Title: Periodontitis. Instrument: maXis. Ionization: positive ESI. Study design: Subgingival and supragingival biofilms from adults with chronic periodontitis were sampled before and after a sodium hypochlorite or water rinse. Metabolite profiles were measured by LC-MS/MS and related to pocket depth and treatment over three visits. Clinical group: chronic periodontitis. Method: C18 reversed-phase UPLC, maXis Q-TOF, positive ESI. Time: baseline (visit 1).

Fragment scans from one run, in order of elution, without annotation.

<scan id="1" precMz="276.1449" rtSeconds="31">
<m_z>129.108 134.942 140.002 152.952 157.095 159.081 159.106 163.079 180.923 180.946 198.932 199.145 216.943 230.934 234.952 235.951 243.935 252.914 252.958 256.988 261.085 274.093</m_z>
<y>10.46 10.32 9.63 13.24 19.80 12.98 13.11 9.06 11.58 13.95 28.59 12.98 46.44 17.99 100.00 18.82 9.20 11.99 18.69 11.16 11.71 29.57</y>
</scan>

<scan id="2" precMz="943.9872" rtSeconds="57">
<m_z>374.160 398.857 489.865 857.651 943.990</m_z>
<y>4.95 6.49 8.69 7.15 100.00</y>
</scan>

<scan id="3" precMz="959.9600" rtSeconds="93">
<m_z>451.492 645.691 800.704 815.946 831.110 959.960</m_z>
<y>8.17 7.65 8.56 5.32 7.91 100.00</y>
</scan>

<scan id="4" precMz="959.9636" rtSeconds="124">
<m_z>395.479 420.307 631.769 893.195 959.968</m_z>
<y>6.65 6.98 7.29 6.12 100.00</y>
</scan>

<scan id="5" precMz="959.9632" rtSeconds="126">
<m_z>741.320 784.300 858.553 881.668 943.967 958.001 959.960</m_z>
<y>6.77 5.19 5.19 4.66 4.22 4.31 100.00</y>
</scan>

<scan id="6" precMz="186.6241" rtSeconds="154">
<m_z>97.957 106.965 115.965 116.936 124.972 125.983 133.979 134.940 134.975 138.878 138.962 142.982 143.982 144.965 146.967 148.934 154.962 163.968 166.960 172.971 173.962 184.973</m_z>
<y>14.78 24.04 17.54 11.60 28.59 11.74 100.00 11.74 8.56 8.15 10.36 56.35 20.86 12.29 8.56 8.01 8.56 28.59 10.22 22.24 15.20 17.96</y>
</scan>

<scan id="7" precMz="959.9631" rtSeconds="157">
<m_z>200.994 753.707 872.057 957.978 959.967</m_z>
<y>7.70 7.83 8.48 5.35 100.00</y>
</scan>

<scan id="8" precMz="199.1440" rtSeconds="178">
<m_z>101.947 106.990 116.932 116.979 117.932 120.954 127.950 134.942 138.960 152.953 156.969 157.106 157.968 158.000 158.967 162.939 170.963 174.980 175.975 176.978 179.989 194.907</m_z>
<y>9.48 16.33 12.65 11.99 9.75 64.94 9.75 23.06 57.03 18.58 71.29 11.99 13.05 15.15 11.60 8.96 10.54 100.00 15.67 17.65 9.88 8.56</y>
</scan>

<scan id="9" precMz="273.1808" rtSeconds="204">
<m_z>107.051 120.083 120.952 130.066 134.945 145.088 146.060 158.929 198.932 216.944 230.937 231.928 232.925 233.894 234.952 235.949 244.085 244.943 248.938 250.937 252.962 257.967</m_z>
<y>3.31 5.96 3.85 4.13 4.18 3.27 3.31 5.38 59.42 48.44 4.32 3.51 3.41 4.47 100.00 4.18 3.51 3.70 5.43 3.94 14.99 8.07</y>
</scan>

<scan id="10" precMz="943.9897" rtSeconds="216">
<m_z>217.089 242.116 286.168 293.120 351.159 355.214 377.195 420.164 551.172 621.295 668.301 676.997 711.414 728.430 745.892 762.780 793.741 801.244 812.769 900.404 902.391 943.992</m_z>
<y>7.64 10.90 7.89 7.52 7.27 15.16 10.40 9.77 7.89 10.53 7.64 7.77 8.27 7.64 7.64 8.15 7.77 7.77 7.27 7.52 8.02 100.00</y>
</scan>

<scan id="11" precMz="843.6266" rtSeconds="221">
<m_z>120.082 136.074 177.873 538.716 712.306 765.583 770.342 779.240 786.586 816.038 826.901 828.875 832.611 832.634 832.855 833.608 836.462 836.905 838.857 839.103 839.861 843.623</m_z>
<y>8.63 17.02 8.01 8.26 8.01 8.51 9.00 8.14 8.14 9.62 8.26 8.63 14.55 10.36 12.57 9.37 8.75 13.56 14.31 14.92 8.51 100.00</y>
</scan>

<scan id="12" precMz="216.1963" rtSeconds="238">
<m_z>104.066 114.008 134.940 138.924 146.912 157.031 158.931 166.032 170.942 172.133 173.937 182.938 183.942 191.940 193.957 196.772 196.947 197.018 200.947 201.948 204.968 216.195</m_z>
<y>5.23 5.51 5.88 5.23 5.23 5.33 4.78 4.59 5.51 6.06 6.79 4.78 5.60 10.10 4.96 5.88 5.51 5.51 13.32 4.96 7.07 100.00</y>
</scan>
